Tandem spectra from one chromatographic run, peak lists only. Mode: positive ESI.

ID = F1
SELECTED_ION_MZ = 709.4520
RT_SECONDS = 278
	72.0302 0.09
	157.1006 0.08
	183.0834 0.09
	185.0999 0.08
	245.1675 0.05
	254.1288 0.07
	295.1489 0.63
	296.1515 0.12
	366.2297 0.08
	394.2243 1.00
	395.2272 0.23
	465.2659 0.40
	466.2701 0.12
	706.4661 0.04
END

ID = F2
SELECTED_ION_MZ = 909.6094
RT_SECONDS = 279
	182.0878 0.46
	295.1843 0.81
	394.2600 0.69
	395.2642 0.15
	477.3021 0.89
	478.3052 0.20
	495.3134 0.50
	496.3172 0.16
	576.3740 1.00
	577.3790 0.33
	594.3866 0.35
	665.4255 0.80
	666.4278 0.30
	778.5142 0.16
END

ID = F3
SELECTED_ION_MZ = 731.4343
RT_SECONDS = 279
	336.2373 0.02
	437.1887 0.02
	437.2645 0.01
	459.2558 0.01
	505.2601 0.03
	520.3055 0.02
	572.3420 0.02
	600.3366 0.02
	618.3480 0.16
	619.3542 0.05
	620.3546 0.01
	728.4149 0.01
	729.3981 0.02
	731.4353 1.00
END

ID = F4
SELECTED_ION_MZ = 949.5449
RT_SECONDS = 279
	293.1690 0.02
	320.1468 0.03
	377.1735 0.01
	403.2629 0.01
	406.2615 0.03
	433.2334 0.01
	516.3507 0.01
	519.3490 0.02
	903.5334 0.02
	904.5306 0.01
	909.5483 0.01
	946.5589 0.01
	947.5654 0.04
	949.5463 1.00
END

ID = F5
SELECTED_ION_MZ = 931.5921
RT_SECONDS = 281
	86.0497 0.02
	325.1989 0.05
	326.2024 0.02
	377.1717 0.08
	378.1760 0.04
	438.2903 0.06
	439.2923 0.03
	551.3807 0.01
	552.3815 0.01
	818.5038 0.03
	927.5615 0.01
	928.5646 0.03
	929.5641 0.02
	931.5925 1.00
END

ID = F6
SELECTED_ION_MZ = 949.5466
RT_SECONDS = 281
	195.0606 0.02
	311.2168 0.02
	320.1462 0.05
	377.1716 0.02
	403.2620 0.02
	406.2628 0.03
	424.3077 0.04
	516.3503 0.02
	519.3498 0.03
	537.4064 0.02
	903.5258 0.03
	909.5533 0.02
	947.5678 0.05
	949.5468 1.00
END

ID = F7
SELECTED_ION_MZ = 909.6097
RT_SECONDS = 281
	182.0884 0.49
	295.1850 1.00
	296.1880 0.15
	394.2613 0.75
	395.2631 0.18
	477.3017 0.93
	478.3048 0.23
	495.3139 0.51
	576.3738 0.98
	577.3785 0.36
	594.3859 0.41
	665.4250 0.87
	666.4289 0.31
	778.5134 0.16
END

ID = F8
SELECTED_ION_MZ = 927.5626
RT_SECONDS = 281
	86.0483 0.13
	267.1878 0.19
	325.1982 0.48
	377.1709 1.00
	378.1742 0.20
	394.2583 0.14
	438.2903 0.61
	439.2950 0.13
	477.3013 0.14
	495.3148 0.14
	551.3781 0.16
	576.3731 0.20
	665.4255 0.27
	927.5634 0.65
END

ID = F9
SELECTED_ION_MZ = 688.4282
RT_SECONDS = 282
	120.0418 0.03
	195.0616 0.05
	325.1463 0.03
	332.2109 0.03
	336.2356 0.04
	376.2119 0.03
	377.2257 0.03
	478.2869 0.04
	545.3643 0.06
	577.2995 0.03
	591.3751 0.12
	592.3819 0.05
	686.3333 0.03
	688.4310 1.00
END

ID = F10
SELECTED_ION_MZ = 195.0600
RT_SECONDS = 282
	83.0123 0.05
	108.9978 0.04
	110.0295 0.21
	123.0034 0.12
	138.0297 1.00
	139.0329 0.06
	195.0601 0.30
END

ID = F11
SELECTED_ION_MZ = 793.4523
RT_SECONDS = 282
	249.1383 0.01
	320.1443 0.01
	321.1499 0.01
	337.2605 0.02
	338.2635 0.01
	342.1261 0.01
	568.3099 0.01
	628.3685 0.01
	646.3815 0.16
	647.3843 0.06
	648.3830 0.01
	791.4109 0.01
	791.4781 0.03
	793.4518 1.00
END

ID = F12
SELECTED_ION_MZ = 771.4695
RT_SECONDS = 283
	70.0142 0.04
	86.0491 0.15
	127.0478 0.03
	155.0488 0.17
	166.0549 0.04
	223.0838 0.05
	311.2197 0.02
	320.1457 1.00
	321.1491 0.19
	322.1521 0.03
	339.2151 0.19
	340.2178 0.03
	433.2358 0.05
	452.3063 0.05
END

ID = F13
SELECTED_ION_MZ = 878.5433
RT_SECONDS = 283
	86.0491 0.02
	120.0406 0.02
	195.0613 0.02
	211.1189 0.01
	229.1279 0.01
	320.1453 0.02
	325.1961 0.02
	438.2896 0.01
	591.3736 0.01
	731.4683 0.07
	732.4736 0.04
	875.4271 0.02
	876.4941 0.10
	878.5439 1.00
END

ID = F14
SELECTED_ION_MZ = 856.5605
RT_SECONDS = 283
	86.0491 0.10
	155.0471 0.09
	198.1207 0.11
	227.1533 0.08
	302.1353 0.08
	311.2172 1.00
	312.2223 0.18
	320.1452 0.58
	321.1504 0.09
	403.1888 0.09
	424.3091 0.88
	425.3125 0.19
	433.2369 0.09
	537.3968 0.21
END

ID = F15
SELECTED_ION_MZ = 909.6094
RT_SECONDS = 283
	182.0883 0.40
	295.1852 0.96
	309.1646 0.25
	394.2621 0.61
	477.3018 0.84
	478.3065 0.23
	491.2814 0.35
	495.3128 0.39
	576.3738 1.00
	577.3799 0.22
	591.3694 0.32
	594.3862 0.33
	665.4253 0.82
	666.4273 0.25
END

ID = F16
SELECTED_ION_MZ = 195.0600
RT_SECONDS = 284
	83.0122 0.05
	108.9976 0.04
	110.0294 0.21
	123.0032 0.13
	138.0297 1.00
	139.0326 0.06
	195.0601 0.30
END

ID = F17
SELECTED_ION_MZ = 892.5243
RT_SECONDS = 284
	320.1452 0.01
	325.1995 0.01
	438.2909 0.01
	439.2948 0.01
	745.4517 0.07
	746.4553 0.03
	747.4579 0.01
	892.5245 1.00
END

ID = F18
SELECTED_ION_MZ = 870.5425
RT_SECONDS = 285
	86.0491 0.18
	155.0482 0.12
	297.2007 0.09
	319.1617 0.12
	320.1459 0.91
	321.1485 0.16
	325.1980 0.82
	326.2012 0.15
	410.2928 0.05
	433.2381 0.09
	438.2893 1.00
	439.2926 0.26
	551.3788 0.25
	552.3812 0.07
END

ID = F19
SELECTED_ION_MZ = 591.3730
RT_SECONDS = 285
	195.0582 0.05
	283.0059 0.02
	292.2075 0.11
	320.2380 0.05
	321.2463 0.02
	365.1946 0.14
	366.1909 0.02
	380.2413 0.03
	432.2705 0.06
	478.2834 0.43
	479.2866 0.15
	480.2950 0.03
	589.3572 0.03
	591.3732 1.00
END

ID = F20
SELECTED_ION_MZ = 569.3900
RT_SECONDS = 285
	86.0488 1.00
	154.9771 0.09
	184.1042 0.17
	195.0619 0.25
	245.1643 0.60
	246.1696 0.08
	280.2477 0.08
	292.2074 0.11
	297.1982 0.15
	313.2594 0.41
	320.2406 0.16
	325.1947 0.22
	326.1998 0.09
	567.3004 0.08
END

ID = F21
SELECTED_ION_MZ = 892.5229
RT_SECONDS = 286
	320.1466 0.01
	325.1974 0.01
	438.2908 0.01
	439.2916 0.01
	591.3699 0.01
	745.4518 0.07
	746.4559 0.03
	747.4529 0.01
	892.5233 1.00
END

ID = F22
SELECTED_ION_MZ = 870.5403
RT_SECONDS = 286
	86.0490 0.22
	155.0479 0.13
	297.2009 0.10
	320.1459 1.00
	321.1488 0.18
	325.1978 0.87
	326.2007 0.17
	410.2935 0.05
	433.2374 0.10
	438.2896 0.94
	439.2926 0.24
	440.2962 0.04
	551.3785 0.21
	552.3827 0.06
END

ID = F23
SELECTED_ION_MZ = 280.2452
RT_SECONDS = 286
	69.0179 0.20
	81.0210 0.64
	83.0378 0.34
	91.0080 0.26
	93.0243 0.26
	95.0402 1.00
	97.0562 0.19
	105.0270 0.34
	107.0431 0.25
	109.0589 0.70
	119.0451 0.27
	121.0612 0.24
	133.0636 0.40
	147.0820 0.36
END

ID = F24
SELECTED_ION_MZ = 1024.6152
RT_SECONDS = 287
	571.3377 0.01
	669.4000 0.01
	670.4041 0.01
	688.4142 0.01
	731.4359 0.01
	759.4536 0.01
	893.5125 0.01
	911.5264 0.02
	912.5323 0.01
	1022.5731 0.01
	1024.6151 1.00
END

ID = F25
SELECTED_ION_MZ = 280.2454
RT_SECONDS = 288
	67.0020 0.21
	81.0211 0.57
	83.0373 0.23
	91.0077 0.20
	93.0242 0.34
	95.0402 1.00
	100.0320 0.21
	105.0277 0.25
	107.0427 0.20
	109.0589 0.50
	121.0623 0.22
	133.0637 0.28
	147.0822 0.28
	161.0994 0.21
END

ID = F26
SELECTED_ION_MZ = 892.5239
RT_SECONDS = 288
	235.1219 0.03
	320.1455 0.06
	321.1468 0.01
	325.1977 0.01
	348.2159 0.02
	349.2137 0.01
	433.2352 0.01
	439.2889 0.01
	461.3059 0.04
	462.3100 0.01
	574.3941 0.01
	745.4496 0.07
	746.4532 0.03
	892.5241 1.00
END

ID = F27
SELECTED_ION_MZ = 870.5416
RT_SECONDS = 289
	86.0491 0.21
	155.0478 0.13
	223.0845 0.04
	297.2007 0.11
	320.1455 1.00
	321.1494 0.18
	325.1981 0.88
	326.2008 0.16
	410.2901 0.04
	433.2386 0.10
	438.2898 0.91
	439.2931 0.23
	440.2963 0.04
	551.3786 0.22
END

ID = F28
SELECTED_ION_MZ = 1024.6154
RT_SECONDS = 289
	184.0429 0.03
	295.1857 0.02
	325.1989 0.02
	394.2630 0.02
	438.2869 0.02
	520.3373 0.05
	542.3190 0.03
	576.3754 0.02
	577.3757 0.02
	731.4319 0.02
	1020.5489 0.03
	1021.5516 0.06
	1022.5934 0.04
	1024.6154 1.00
END

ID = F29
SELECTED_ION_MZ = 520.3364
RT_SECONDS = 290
	86.0490 0.04
	104.0636 0.21
	124.9610 0.06
	184.0442 1.00
	185.0477 0.06
	258.0899 0.03
	337.2600 0.03
	502.3257 0.04
	520.3365 0.16
END

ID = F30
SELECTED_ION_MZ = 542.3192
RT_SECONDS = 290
	86.0492 0.05
	104.0637 0.29
	146.9470 0.20
	337.2595 0.13
	338.2638 0.04
	439.2175 0.02
	483.2432 1.00
	484.2469 0.27
	485.2494 0.05
	542.3202 0.13
END

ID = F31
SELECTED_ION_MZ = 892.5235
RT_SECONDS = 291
	235.1209 0.06
	320.1466 0.10
	321.1498 0.02
	348.2159 0.06
	349.1993 0.02
	461.3053 0.06
	462.3010 0.03
	464.3085 0.01
	520.3391 0.01
	574.3944 0.01
	595.2867 0.01
	745.4510 0.09
	746.4561 0.03
	892.5229 1.00
END

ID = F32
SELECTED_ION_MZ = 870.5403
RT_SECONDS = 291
	86.0497 0.23
	155.0478 0.11
	297.1990 0.08
	320.1459 1.00
	321.1491 0.18
	325.1983 0.79
	326.1994 0.14
	410.2956 0.05
	433.2378 0.09
	438.2896 0.90
	439.2930 0.22
	440.2972 0.04
	551.3791 0.21
	552.3836 0.09
END

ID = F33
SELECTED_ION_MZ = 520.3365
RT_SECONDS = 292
	86.0490 0.04
	104.0638 0.19
	124.9609 0.05
	184.0443 1.00
	185.0476 0.06
	258.0887 0.03
	337.2600 0.03
	502.3246 0.03
	520.3365 0.14
END

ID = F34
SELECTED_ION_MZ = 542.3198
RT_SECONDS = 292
	86.0486 0.06
	104.0635 0.30
	146.9465 0.21
	195.0594 0.04
	320.2410 0.09
	337.2592 0.17
	338.2640 0.03
	439.2181 0.03
	483.2431 1.00
	484.2455 0.28
	485.2481 0.04
	542.3153 0.14
END

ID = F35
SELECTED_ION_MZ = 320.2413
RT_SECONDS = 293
	81.0227 0.02
	84.0327 0.02
	137.0337 0.02
	194.1143 0.05
	209.1386 0.63
	210.1429 0.03
	277.2078 0.02
	318.2248 0.18
	320.2417 1.00
END

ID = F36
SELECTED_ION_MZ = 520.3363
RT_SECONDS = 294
	86.0493 0.04
	104.0638 0.17
	124.9604 0.06
	146.9465 0.05
	184.0440 1.00
	185.0474 0.06
	258.0899 0.02
	313.2587 0.05
	337.2589 0.03
	459.2423 0.03
	502.3284 0.03
	520.3362 0.13
END

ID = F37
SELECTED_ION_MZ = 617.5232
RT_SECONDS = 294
	318.2254 0.42
	319.2287 0.10
	320.2411 1.00
	321.2446 0.21
	322.2469 0.02
END

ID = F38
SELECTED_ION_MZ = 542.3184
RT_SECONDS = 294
	86.0498 0.05
	104.0641 0.18
	146.9472 0.28
	195.0597 0.04
	318.2230 0.04
	320.2413 0.30
	321.2433 0.05
	337.2595 0.13
	338.2632 0.05
	483.2430 1.00
	484.2446 0.25
	485.2506 0.04
	540.3015 0.06
	542.3149 0.17
END

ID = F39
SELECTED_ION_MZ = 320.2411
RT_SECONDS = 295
	93.0256 0.02
	117.0273 0.02
	136.0445 0.01
	137.0324 0.01
	142.0479 0.02
	147.0829 0.02
	151.0713 0.02
	194.1123 0.04
	209.1392 0.25
	238.0643 0.02
	261.1047 0.02
	318.2248 0.71
	320.2408 1.00
END

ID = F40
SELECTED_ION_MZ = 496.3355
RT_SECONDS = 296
	86.0485 0.04
	124.9611 0.05
	184.0442 1.00
	184.1053 0.02
	185.0480 0.07
	313.2589 0.03
	320.2422 0.13
	321.2468 0.03
	494.3416 0.20
END

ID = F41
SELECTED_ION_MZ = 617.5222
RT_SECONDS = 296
	318.2254 1.00
	319.2285 0.27
	320.2406 0.50
	321.2443 0.10
END

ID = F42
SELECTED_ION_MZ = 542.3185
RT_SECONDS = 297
	104.0630 0.25
	146.9470 0.23
	195.0615 0.08
	318.2242 0.11
	319.2292 0.04
	320.2432 0.10
	321.2479 0.04
	337.1907 0.06
	337.2621 0.17
	483.2437 1.00
	484.2469 0.27
	485.2504 0.04
	539.3336 0.04
	542.3190 0.17
END

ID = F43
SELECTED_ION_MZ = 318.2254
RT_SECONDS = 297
	121.0623 0.01
	133.0619 0.01
	316.2109 0.01
	318.2256 1.00
END

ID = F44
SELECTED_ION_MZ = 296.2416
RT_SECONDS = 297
	81.0210 0.30
	93.0249 0.16
	95.0401 0.44
	107.0429 0.20
	109.0587 0.43
	119.0448 0.11
	121.0618 0.18
	127.0729 0.33
	135.0796 0.35
	153.0939 0.12
	155.1085 0.31
	169.0907 1.00
	170.0946 0.14
	279.2140 0.21
END

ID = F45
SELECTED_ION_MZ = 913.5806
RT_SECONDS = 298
	182.0902 0.02
	253.1705 0.06
	320.1447 0.07
	366.2635 0.16
	367.2672 0.05
	479.3548 0.14
	480.3583 0.05
	518.3210 0.02
	592.4426 0.05
	593.4473 0.03
	800.4935 0.04
	801.4990 0.02
	911.5649 0.02
	913.5810 1.00
END

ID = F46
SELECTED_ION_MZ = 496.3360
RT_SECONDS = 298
	86.0490 0.04
	104.0637 0.22
	124.9608 0.06
	184.0442 1.00
	185.0475 0.06
	258.0897 0.03
	313.2587 0.04
	478.3237 0.03
	496.3351 0.16
END

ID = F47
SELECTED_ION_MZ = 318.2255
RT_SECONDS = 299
	104.0646 0.01
	184.0455 0.01
	253.1722 0.01
	271.1920 0.01
	316.2119 0.01
	318.2260 1.00
END

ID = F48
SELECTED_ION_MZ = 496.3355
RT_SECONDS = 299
	86.0489 0.05
	104.0635 0.22
	124.9608 0.07
	184.0442 1.00
	185.0474 0.06
	258.0902 0.03
	313.2584 0.05
	478.3248 0.04
	496.3356 0.15
END

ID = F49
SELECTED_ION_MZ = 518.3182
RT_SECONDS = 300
	86.0492 0.09
	104.0634 0.40
	124.9603 0.05
	146.9466 0.17
	184.0443 1.00
	185.0477 0.04
	240.0977 0.05
	313.2599 0.21
	314.2629 0.06
	318.2262 0.11
	459.2420 0.96
	460.2448 0.24
	461.2489 0.04
	518.3188 0.11
END

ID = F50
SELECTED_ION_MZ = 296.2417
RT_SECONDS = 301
	79.0053 0.15
	81.0215 0.30
	83.0375 0.23
	93.0242 0.32
	95.0404 0.35
	97.0204 0.16
	107.0426 0.32
	109.0589 0.28
	121.0615 0.28
	135.0795 0.38
	153.0936 1.00
	183.1081 0.16
	251.2163 0.17
	279.2143 0.14
END

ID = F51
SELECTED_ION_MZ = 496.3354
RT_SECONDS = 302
	86.0491 0.05
	104.0638 0.19
	124.9613 0.05
	184.0443 1.00
	185.0485 0.05
	258.0898 0.03
	313.2560 0.04
	318.2255 0.02
	478.3242 0.03
	496.3363 0.13
END

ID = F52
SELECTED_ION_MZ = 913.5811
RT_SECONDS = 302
	182.0882 0.01
	253.1726 0.01
	295.1832 0.02
	318.2230 0.02
	320.1459 0.01
	366.2599 0.02
	479.3558 0.04
	496.3420 0.02
	592.4420 0.02
	800.4987 0.04
	801.5052 0.01
	910.5325 0.01
	911.5262 0.02
	913.5803 1.00
END

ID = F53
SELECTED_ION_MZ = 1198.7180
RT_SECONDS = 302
	184.0429 0.02
	318.2241 0.01
	394.2562 0.01
	395.2609 0.01
	496.3365 0.01
	577.3845 0.01
	665.4406 0.02
	666.4330 0.02
	778.5197 0.01
	906.5334 0.03
	1194.6859 0.06
	1195.6931 0.09
	1196.6810 0.05
	1198.7188 1.00
END

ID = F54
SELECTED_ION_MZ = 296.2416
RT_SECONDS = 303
	79.0047 0.27
	81.0208 0.49
	83.0373 0.32
	93.0246 0.69
	95.0403 0.70
	97.0202 0.30
	107.0429 0.57
	109.0593 0.34
	121.0616 0.41
	135.0799 0.60
	153.0930 1.00
	183.1092 0.23
	261.2014 0.24
	279.2144 0.29
END

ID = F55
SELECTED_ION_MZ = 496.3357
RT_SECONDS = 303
	86.0503 0.04
	104.0637 0.20
	124.9597 0.06
	184.0444 1.00
	185.0469 0.06
	313.2594 0.04
	318.2269 0.04
	478.3286 0.03
	496.3363 0.11
END

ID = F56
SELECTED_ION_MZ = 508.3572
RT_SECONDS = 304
	138.0292 0.01
	195.0593 0.16
	196.0635 0.02
	198.1230 0.01
	210.0837 0.04
	211.0710 0.04
	318.2268 0.09
	319.2243 0.02
	320.2406 0.39
	321.2461 0.10
	322.2453 0.01
	505.3500 0.01
	506.3418 0.05
	508.3566 1.00
END

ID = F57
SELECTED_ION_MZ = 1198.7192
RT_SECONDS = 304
	104.0665 0.02
	195.0602 0.02
	318.2256 0.04
	478.3050 0.02
	544.3340 0.02
	576.3667 0.02
	665.4221 0.02
	666.4286 0.02
	779.5160 0.02
	1127.6885 0.02
	1194.6936 0.09
	1195.6968 0.20
	1196.6891 0.08
	1198.7191 1.00
END

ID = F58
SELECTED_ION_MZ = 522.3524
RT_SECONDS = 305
	86.0486 0.04
	104.0638 0.23
	124.9607 0.05
	184.0442 1.00
	185.0471 0.06
	258.0893 0.03
	339.2758 0.04
	504.3406 0.04
	522.3522 0.18
END

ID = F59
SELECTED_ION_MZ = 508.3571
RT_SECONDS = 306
	138.0318 0.07
	195.0613 0.53
	196.0646 0.08
	210.0835 0.06
	318.2237 0.17
	319.2220 0.05
	320.2401 0.46
	321.2457 0.08
	375.6864 0.05
	455.2379 0.04
	505.3961 0.10
	506.3404 0.09
	506.3872 0.05
	508.3557 1.00
END

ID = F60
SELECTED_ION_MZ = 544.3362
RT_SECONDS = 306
	86.0494 0.06
	104.0643 0.31
	105.0662 0.02
	146.9466 0.23
	195.0572 0.03
	318.2261 0.07
	339.2775 0.17
	340.2801 0.04
	461.1984 0.08
	462.2069 0.02
	485.2596 1.00
	486.2634 0.28
	487.2650 0.04
	544.3364 0.13
END

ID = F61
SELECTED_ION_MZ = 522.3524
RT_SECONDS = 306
	86.0490 0.04
	104.0638 0.23
	124.9603 0.06
	184.0444 1.00
	185.0467 0.06
	258.0898 0.03
	339.2755 0.03
	504.3413 0.04
	522.3524 0.15
END

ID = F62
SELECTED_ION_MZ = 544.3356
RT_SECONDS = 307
	86.0492 0.08
	104.0638 0.23
	105.0685 0.03
	146.9468 0.23
	195.0604 0.05
	318.2263 0.11
	339.2761 0.20
	340.2805 0.06
	461.1993 0.16
	462.1998 0.06
	485.2582 1.00
	486.2603 0.30
	487.2635 0.05
	544.3364 0.15
END

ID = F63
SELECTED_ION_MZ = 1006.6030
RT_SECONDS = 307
	86.0490 0.02
	184.0460 0.02
	318.2274 0.03
	320.1556 0.02
	337.2569 0.02
	377.1715 0.03
	488.2865 0.02
	522.3541 0.04
	544.3303 0.02
	893.5097 0.03
	1002.6478 0.02
	1003.5781 0.03
	1004.6069 0.05
	1006.6020 1.00
END

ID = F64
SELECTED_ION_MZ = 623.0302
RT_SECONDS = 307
	195.0606 0.06
	318.2274 0.12
	331.9383 0.07
	351.9444 0.09
	393.9613 0.15
	413.9715 0.08
	415.9642 0.09
	455.9814 0.12
	475.9903 0.19
	477.9844 0.29
	540.0034 0.75
	541.0076 0.10
	558.0145 0.23
	623.0336 1.00
END

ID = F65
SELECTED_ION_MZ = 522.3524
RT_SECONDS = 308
	86.0490 0.05
	104.0639 0.16
	124.9603 0.06
	184.0442 1.00
	185.0486 0.06
	195.0636 0.02
	210.0859 0.04
	318.2259 0.03
	320.2427 0.03
	339.2785 0.03
	504.3416 0.03
	520.3567 0.02
	522.3550 0.15
END

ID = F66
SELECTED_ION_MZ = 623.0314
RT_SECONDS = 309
	318.2261 0.09
	331.9395 0.07
	393.9597 0.13
	413.9699 0.10
	415.9640 0.08
	455.9808 0.17
	457.9792 0.06
	461.1978 0.11
	475.9910 0.18
	477.9846 0.33
	540.0031 0.80
	541.0061 0.07
	558.0142 0.26
	623.0334 1.00
END

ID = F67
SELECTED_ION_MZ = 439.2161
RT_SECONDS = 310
	95.9988 0.05
	97.0222 0.03
	105.0289 0.04
	160.0453 0.04
	160.9865 0.03
	176.9621 0.35
	195.0640 0.10
	218.0571 0.03
	263.2162 0.05
	311.1846 0.03
	320.2397 0.10
	337.1925 0.03
	437.1838 0.06
	439.2155 1.00
END

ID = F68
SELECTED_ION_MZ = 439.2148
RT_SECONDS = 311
	95.0405 0.06
	98.9398 0.03
	111.0023 0.03
	120.0437 0.03
	134.9657 0.03
	140.0353 0.04
	176.9612 0.38
	195.0599 0.08
	209.1421 0.04
	279.1424 0.03
	320.2365 0.04
	437.1923 0.06
	437.2260 0.06
	439.2164 1.00
END

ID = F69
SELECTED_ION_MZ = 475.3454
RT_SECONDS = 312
	195.0602 0.11
	196.0672 1.00
	197.0704 0.11
	302.2267 0.07
	303.2273 0.02
	473.2112 0.02
	473.3213 0.02
	473.3635 0.03
	475.3447 0.09
END

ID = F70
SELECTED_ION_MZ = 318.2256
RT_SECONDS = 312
	177.6032 0.03
	202.0568 0.03
	318.2255 1.00
END

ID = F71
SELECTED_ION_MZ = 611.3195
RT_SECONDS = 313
	138.0293 0.02
	195.0602 1.00
	196.0633 0.12
	318.2261 0.63
	319.2256 0.08
	320.2407 0.13
	321.2443 0.02
END

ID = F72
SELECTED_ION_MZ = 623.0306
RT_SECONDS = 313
	320.2414 0.11
	331.9425 0.05
	353.9428 0.04
	393.9616 0.11
	413.9657 0.10
	415.9653 0.13
	455.9801 0.17
	461.1976 0.05
	475.9909 0.14
	477.9848 0.30
	540.0035 0.77
	541.0090 0.07
	558.0129 0.33
	623.0323 1.00
END

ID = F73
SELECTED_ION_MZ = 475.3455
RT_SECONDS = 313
	120.9494 0.04
	138.0257 0.03
	195.0600 0.18
	196.0669 1.00
	197.0694 0.09
	210.0853 0.03
	302.2283 0.06
	303.2264 0.02
	307.1038 0.04
	363.1593 0.02
	473.2958 0.02
	473.3655 0.09
	475.3427 0.11
END

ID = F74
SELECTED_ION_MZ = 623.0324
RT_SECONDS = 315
	320.2419 0.20
	321.2440 0.09
	331.9397 0.11
	351.9467 0.08
	393.9631 0.12
	413.9694 0.11
	415.9636 0.11
	455.9800 0.17
	475.9903 0.17
	477.9827 0.36
	540.0030 0.93
	541.0057 0.09
	558.0143 0.33
	623.0317 1.00
END

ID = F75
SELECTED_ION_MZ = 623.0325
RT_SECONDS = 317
	195.0605 0.08
	331.9400 0.06
	351.9492 0.06
	393.9608 0.15
	413.9684 0.10
	415.9635 0.10
	455.9824 0.15
	475.9884 0.17
	477.9828 0.28
	478.9851 0.04
	540.0042 0.90
	541.0049 0.07
	558.0125 0.30
	623.0309 1.00
END

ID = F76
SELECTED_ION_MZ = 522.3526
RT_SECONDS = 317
	104.0641 0.19
	134.9637 0.06
	184.0447 1.00
	195.0605 0.19
	210.0826 0.06
	258.0872 0.06
	320.2428 0.09
	437.1991 0.21
	438.1982 0.06
	519.2534 0.15
	520.2695 0.07
	520.3270 0.10
	520.3626 0.06
	522.3553 0.22
END

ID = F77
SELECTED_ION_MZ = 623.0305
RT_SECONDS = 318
	195.0591 0.07
	331.9400 0.08
	351.9463 0.06
	393.9605 0.21
	413.9657 0.13
	415.9628 0.14
	455.9785 0.11
	457.9756 0.05
	475.9903 0.18
	477.9823 0.33
	540.0035 0.84
	541.0087 0.07
	558.0131 0.28
	623.0319 1.00
END

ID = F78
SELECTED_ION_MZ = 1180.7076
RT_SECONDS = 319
	184.0439 0.03
	195.0622 0.03
	477.3016 0.03
	478.2996 0.04
	576.3700 0.03
	647.4140 0.02
	1180.7084 1.00
END

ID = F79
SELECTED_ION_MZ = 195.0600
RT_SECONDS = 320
	83.0121 0.07
	108.9974 0.03
	110.0292 0.25
	123.0031 0.13
	138.0296 1.00
	139.0325 0.07
	195.0600 0.28
END

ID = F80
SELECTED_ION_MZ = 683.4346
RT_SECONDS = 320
	184.0385 0.01
	195.0591 0.06
	336.2261 0.01
	432.2368 0.01
	437.1980 0.01
	519.2521 0.01
	680.4092 0.01
	680.4846 0.01
	683.4358 1.00
END

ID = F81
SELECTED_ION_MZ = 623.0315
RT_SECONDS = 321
	195.0584 0.09
	228.2080 0.07
	331.9377 0.07
	393.9604 0.13
	413.9689 0.11
	415.9657 0.12
	455.9799 0.16
	475.9871 0.15
	477.9823 0.36
	478.9849 0.06
	540.0026 0.82
	541.0023 0.10
	558.0144 0.32
	623.0323 1.00
END

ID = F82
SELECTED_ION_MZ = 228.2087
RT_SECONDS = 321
	74.0098 0.04
	88.0282 0.14
	93.0238 0.02
	95.0402 0.02
	102.0472 0.12
	109.0593 0.02
	116.0674 0.07
	121.0603 0.02
	130.0831 0.02
	148.0538 0.03
	158.1215 0.02
	166.0930 0.02
	215.0697 0.04
	228.2086 1.00
END

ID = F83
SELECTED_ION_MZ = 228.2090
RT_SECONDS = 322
	79.0038 0.03
	83.0367 0.03
	88.0297 0.10
	102.0477 0.14
	107.0417 0.03
	116.0659 0.04
	215.0702 0.04
	228.2083 1.00
END

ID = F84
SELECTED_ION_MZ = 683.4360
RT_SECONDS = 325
	89.0132 0.01
	194.0938 0.01
	195.0595 0.09
	211.0801 0.01
	320.2417 0.02
	437.1987 0.02
	519.2609 0.06
	520.2556 0.01
	627.2926 0.01
	680.4846 0.03
	681.3349 0.01
	681.4551 0.01
	681.5613 0.01
	683.4371 1.00
END

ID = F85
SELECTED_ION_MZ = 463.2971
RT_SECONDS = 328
	116.9570 0.02
	118.9326 0.01
	120.9462 0.01
	127.0006 0.02
	134.9679 0.03
	139.0733 0.02
	195.0546 0.03
	237.0098 0.01
	337.1511 0.02
	364.1990 0.01
	377.1816 0.02
	435.3463 0.02
	461.1925 0.03
	463.2964 1.00
END

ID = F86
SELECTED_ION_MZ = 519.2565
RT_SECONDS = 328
	184.0444 0.05
	195.0588 0.02
	307.0926 0.01
	437.1979 0.04
	438.2036 0.02
	517.3659 0.54
	519.2576 1.00
END

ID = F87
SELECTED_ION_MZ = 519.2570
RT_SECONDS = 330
	104.0645 0.02
	184.0444 0.05
	186.9697 0.01
	195.0613 0.03
	251.0264 0.01
	307.0929 0.01
	337.0979 0.01
	363.1640 0.01
	437.1961 0.04
	438.2277 0.01
	475.2126 0.01
	517.3102 0.02
	517.3651 0.20
	519.2577 1.00
END

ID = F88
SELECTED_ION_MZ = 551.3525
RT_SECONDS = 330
	123.0022 0.01
	128.9190 0.02
	134.9683 0.01
	184.0468 0.05
	188.0386 0.01
	195.0611 0.13
	251.0267 0.02
	304.9551 0.01
	307.0940 0.03
	363.1670 0.02
	463.2140 0.03
	549.2192 0.02
	549.3263 0.02
	551.3527 1.00
END

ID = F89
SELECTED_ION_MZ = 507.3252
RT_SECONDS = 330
	126.9963 0.03
	128.9155 0.02
	134.9643 0.01
	160.9863 0.02
	165.0582 0.01
	166.0650 0.01
	171.0298 0.03
	195.0608 0.25
	196.0608 0.03
	338.2015 0.01
	421.2262 0.02
	505.2176 0.02
	505.3493 0.01
	507.3244 1.00
END

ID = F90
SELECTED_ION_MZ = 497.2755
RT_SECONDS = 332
	104.9480 0.02
	134.9659 0.02
	184.0420 0.02
	195.0590 0.07
	309.1026 0.02
	337.0953 0.01
	437.1967 0.02
	441.2085 0.25
	442.2121 0.07
	443.2136 0.02
	497.2741 1.00
END

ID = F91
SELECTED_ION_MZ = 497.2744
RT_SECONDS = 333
	104.9479 0.01
	134.9658 0.01
	181.0659 0.01
	184.0427 0.02
	195.0602 0.10
	235.0245 0.01
	244.1189 0.01
	351.1307 0.01
	385.1442 0.04
	437.1959 0.02
	441.2103 0.30
	442.2132 0.08
	495.3225 0.01
	497.2750 1.00
END

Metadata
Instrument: impact HD
Run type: medium control
Material: ground coffee culture extract
Extract: 50% methanol in water
Time: day 0
Data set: Paenibacillus and Pseudomonas | coffee culture | MS POS
MassIVE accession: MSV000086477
